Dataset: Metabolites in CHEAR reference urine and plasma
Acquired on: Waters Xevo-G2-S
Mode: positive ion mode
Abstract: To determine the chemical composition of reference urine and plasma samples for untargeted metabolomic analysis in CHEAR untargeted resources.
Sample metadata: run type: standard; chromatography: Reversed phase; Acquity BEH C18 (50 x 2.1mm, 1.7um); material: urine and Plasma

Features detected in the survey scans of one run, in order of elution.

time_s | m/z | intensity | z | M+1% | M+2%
7 | 157.992 | 8.6e1 | - | - | -
8 | 1111.532 | 2.8e2 | - | - | -
8 | 118.080 | 2.0e2 | - | - | -
8 | 232.981 | 1.5e2 | - | - | -
8 | 275.883 | 1.1e2 | - | - | -
9 | 171.986 | 2.7e2 | - | - | -
9 | 111.017 | 1.3e2 | - | - | -
9 | 320.883 | 8.8e1 | - | - | -
10 | 290.002 | 2.2e2 | - | - | -
10 | 194.114 | 1.9e2 | - | - | -
10 | 286.872 | 1.9e2 | - | - | -
10 | 208.102 | 1.1e2 | - | - | -
12 | 138.986 | 3.1e2 | - | - | -
13 | 184.113 | 1.3e2 | - | - | -
14 | 186.980 | 3.2e2 | - | - | -
14 | 556.229 | 2.3e2 | - | - | -
14 | 292.028 | 1.8e2 | - | - | -
14 | 200.986 | 1.2e2 | - | - | -
14 | 585.040 | 9.1e1 | - | - | -
20 | 172.977 | 4.2e2 | - | - | -
20 | 135.992 | 3.0e2 | - | - | -
20 | 96.958 | 2.2e2 | - | - | -
20 | 254.063 | 2.0e2 | - | - | -
20 | 304.890 | 1.9e2 | - | - | -
20 | 144.982 | 1.6e2 | - | - | -
20 | 140.988 | 1.4e2 | - | - | -
20 | 180.992 | 1.4e2 | - | - | -
21 | 174.950 | 3.1e2 | - | - | -
21 | 275.053 | 2.9e2 | - | - | -
21 | 237.039 | 2.7e2 | - | - | -
21 | 312.000 | 2.5e2 | - | - | -
21 | 138.994 | 2.2e2 | - | - | -
21 | 292.021 | 2.1e2 | - | - | -
22 | 279.093 | 4.5e2 | - | - | -
22 | 186.944 | 4.2e2 | - | - | -
22 | 237.044 | 4.0e2 | - | - | -
22 | 130.973 | 2.2e2 | - | - | -
22 | 156.968 | 1.8e2 | - | - | -
22 | 140.997 | 1.8e2 | - | - | -
22 | 184.994 | 1.7e2 | - | - | -
22 | 296.037 | 1.6e2 | - | - | -
23 | 186.018 | 2.0e2 | - | - | -
23 | 259.027 | 1.9e2 | - | - | -
23 | 312.855 | 1.9e2 | - | - | -
23 | 494.812 | 1.7e2 | - | - | -
23 | 179.013 | 1.4e2 | - | - | -
24 | 111.020 | 2.7e2 | - | - | -
25 | 186.969 | 4.3e2 | - | - | -
25 | 130.962 | 3.8e2 | - | - | -
25 | 172.952 | 3.6e2 | - | - | -
25 | 287.888 | 2.4e2 | - | - | -
25 | 171.985 | 1.7e2 | - | - | -
25 | 144.104 | 1.5e2 | - | - | -
26 | 177.968 | 3.2e2 | - | - | -
26 | 186.983 | 2.0e2 | - | - | -
27 | 102.035 | 1.7e2 | - | - | -
28 | 141.977 | 2.2e2 | - | - | -
28 | 238.933 | 1.1e2 | - | - | -
29 | 322.880 | 3.7e2 | - | - | -
29 | 312.002 | 3.5e2 | - | - | -
29 | 255.956 | 2.6e2 | - | - | -
29 | 337.110 | 2.2e2 | - | - | -
29 | 287.895 | 2.0e2 | - | - | -
29 | 205.952 | 1.8e2 | - | - | -
29 | 200.986 | 1.7e2 | - | - | -
30 | 205.971 | 3.0e2 | - | - | -
30 | 219.985 | 2.1e2 | - | - | -
31 | 159.960 | 3.6e2 | - | - | -
31 | 236.954 | 1.9e2 | - | - | -
32 | 172.959 | 2.9e2 | - | - | -
32 | 255.936 | 2.0e2 | - | - | -
32 | 224.127 | 1.8e2 | - | - | -
32 | 225.912 | 1.7e2 | - | - | -
32 | 160.961 | 1.2e2 | - | - | -
34 | 172.982 | 1.2e2 | - | - | -
35 | 229.147 | 3.6e2 | - | - | -
35 | 138.984 | 2.5e2 | - | - | -
35 | 296.024 | 2.4e2 | - | - | -
36 | 279.084 | 3.3e2 | - | - | -
36 | 171.143 | 1.9e2 | - | - | -
37 | 156.965 | 3.0e2 | - | - | -
37 | 513.819 | 1.5e2 | - | - | -
37 | 1111.577 | 1.3e2 | - | - | -
38 | 158.007 | 2.5e2 | - | - | -
38 | 96.959 | 2.1e2 | - | - | -
38 | 275.043 | 1.3e2 | - | - | -
39 | 90.524 | 3.5e2 | - | - | -
39 | 141.979 | 3.2e2 | - | - | -
39 | 171.993 | 2.9e2 | - | - | -
39 | 557.287 | 2.5e2 | - | - | -
39 | 186.019 | 1.6e2 | - | - | -
39 | 327.984 | 9.9e1 | - | - | -
40 | 557.273 | 3.8e2 | - | - | -
40 | 296.040 | 2.7e2 | - | - | -
40 | 275.057 | 2.0e2 | - | - | -
41 | 139.992 | 4.1e2 | - | - | -
41 | 199.994 | 1.6e2 | - | - | -
41 | 177.978 | 1.5e2 | - | - | -
41 | 213.168 | 1.3e2 | - | - | -
41 | 81.521 | 1.1e2 | - | - | -
42 | 138.992 | 3.6e2 | - | - | -
42 | 171.989 | 2.7e2 | - | - | -
42 | 201.992 | 2.0e2 | - | - | -
42 | 264.935 | 1.8e2 | - | - | -
43 | 236.946 | 5.3e2 | - | - | -
43 | 205.962 | 5.2e2 | - | - | -
43 | 229.139 | 4.0e2 | - | - | -
43 | 118.088 | 3.9e2 | - | - | -
43 | 303.874 | 3.6e2 | - | - | -
43 | 252.044 | 2.6e2 | - | - | -
43 | 392.807 | 1.9e2 | - | - | -
43 | 141.989 | 1.3e2 | - | - | -
43 | 156.973 | 1.3e2 | - | - | -
45 | 184.991 | 3.4e2 | - | - | -
45 | 159.966 | 2.7e2 | - | - | -
45 | 144.987 | 2.4e2 | - | - | -
45 | 292.015 | 2.4e2 | - | - | -
45 | 275.051 | 2.3e2 | - | - | -
45 | 174.952 | 1.3e2 | - | - | -
46 | 130.966 | 4.3e2 | - | - | -
46 | 303.894 | 3.7e2 | - | - | -
46 | 111.022 | 2.0e2 | - | - | -
46 | 186.025 | 1.2e2 | - | - | -
47 | 286.878 | 3.7e2 | - | - | -
47 | 322.891 | 3.7e2 | - | - | -
47 | 135.992 | 3.2e2 | - | - | -
47 | 104.102 | 1.7e2 | - | - | -
48 | 141.983 | 3.2e2 | - | - | -
48 | 322.900 | 3.1e2 | - | - | -
48 | 331.883 | 2.6e2 | - | - | -
49 | 205.977 | 9.4e1 | - | - | -
49 | 149.948 | 7.3e1 | - | - | -
50 | 303.880 | 4.8e2 | - | - | -
50 | 177.965 | 4.5e2 | - | - | -
50 | 337.103 | 3.5e2 | - | - | -
50 | 111.018 | 2.3e2 | - | - | -
50 | 293.852 | 2.1e2 | - | - | -
50 | 203.989 | 1.5e2 | - | - | -
50 | 314.863 | 8.0e1 | - | - | -
51 | 118.079 | 2.0e2 | - | - | -
51 | 279.080 | 1.9e2 | - | - | -
52 | 237.052 | 2.3e2 | - | - | -
53 | 312.002 | 2.6e2 | - | - | -
53 | 296.025 | 1.7e2 | - | - | -
53 | 96.960 | 1.7e2 | - | - | -
53 | 254.066 | 1.6e2 | - | - | -
53 | 90.524 | 1.4e2 | - | - | -
54 | 253.072 | 2.9e2 | - | - | -
54 | 194.116 | 2.9e2 | - | - | -
54 | 201.992 | 1.7e2 | - | - | -
55 | 184.988 | 4.1e2 | - | - | -
55 | 130.962 | 2.8e2 | - | - | -
55 | 296.033 | 2.5e2 | - | - | -
55 | 292.018 | 2.2e2 | - | - | -
55 | 306.885 | 2.1e2 | - | - | -
56 | 237.041 | 3.3e2 | - | - | -
56 | 1112.555 | 2.1e2 | - | - | -
56 | 183.986 | 1.6e2 | - | - | -
56 | 205.018 | 1.4e2 | - | - | -
57 | 156.968 | 2.4e2 | - | - | -
57 | 130.008 | 1.7e2 | - | - | -
57 | 141.990 | 1.7e2 | - | - | -
57 | 258.900 | 1.2e2 | - | - | -
58 | 556.301 | 5.3e2 | - | - | -
58 | 275.056 | 3.2e2 | - | - | -
58 | 90.528 | 3.0e2 | - | - | -
58 | 293.859 | 2.8e2 | - | - | -
58 | 139.981 | 2.8e2 | - | - | -
58 | 186.015 | 2.3e2 | - | - | -
58 | 1111.578 | 2.1e2 | - | - | -
58 | 171.982 | 1.4e2 | - | - | -
58 | 254.074 | 8.7e1 | - | - | -
59 | 236.929 | 4.2e2 | - | - | -
59 | 205.958 | 3.2e2 | - | - | -
59 | 312.867 | 2.7e2 | - | - | -
59 | 494.812 | 1.8e2 | - | - | -
59 | 442.816 | 1.3e2 | - | - | -
59 | 156.976 | 1.2e2 | - | - | -
59 | 223.914 | 9.3e1 | - | - | -
60 | 144.989 | 2.6e2 | - | - | -
60 | 557.251 | 1.8e2 | - | - | -
60 | 266.934 | 1.4e2 | - | - | -
61 | 229.137 | 4.9e2 | - | - | -
61 | 177.962 | 3.8e2 | - | - | -
61 | 138.990 | 3.5e2 | - | - | -
61 | 219.987 | 2.8e2 | - | - | -
61 | 303.895 | 2.4e2 | - | - | -
61 | 143.991 | 1.1e2 | - | - | -
62 | 337.108 | 2.1e2 | - | - | -
62 | 229.157 | 1.3e2 | - | - | -
63 | 184.981 | 5.1e2 | - | - | -
63 | 322.886 | 3.6e2 | - | - | -
63 | 159.961 | 3.0e2 | - | - | -
63 | 296.038 | 2.8e2 | - | - | -
63 | 224.124 | 2.4e2 | - | - | -
63 | 253.076 | 2.3e2 | - | - | -
63 | 578.253 | 1.9e2 | - | - | -
64 | 177.966 | 4.9e2 | - | - | -
64 | 303.889 | 4.3e2 | - | - | -
64 | 264.940 | 2.0e2 | - | - | -
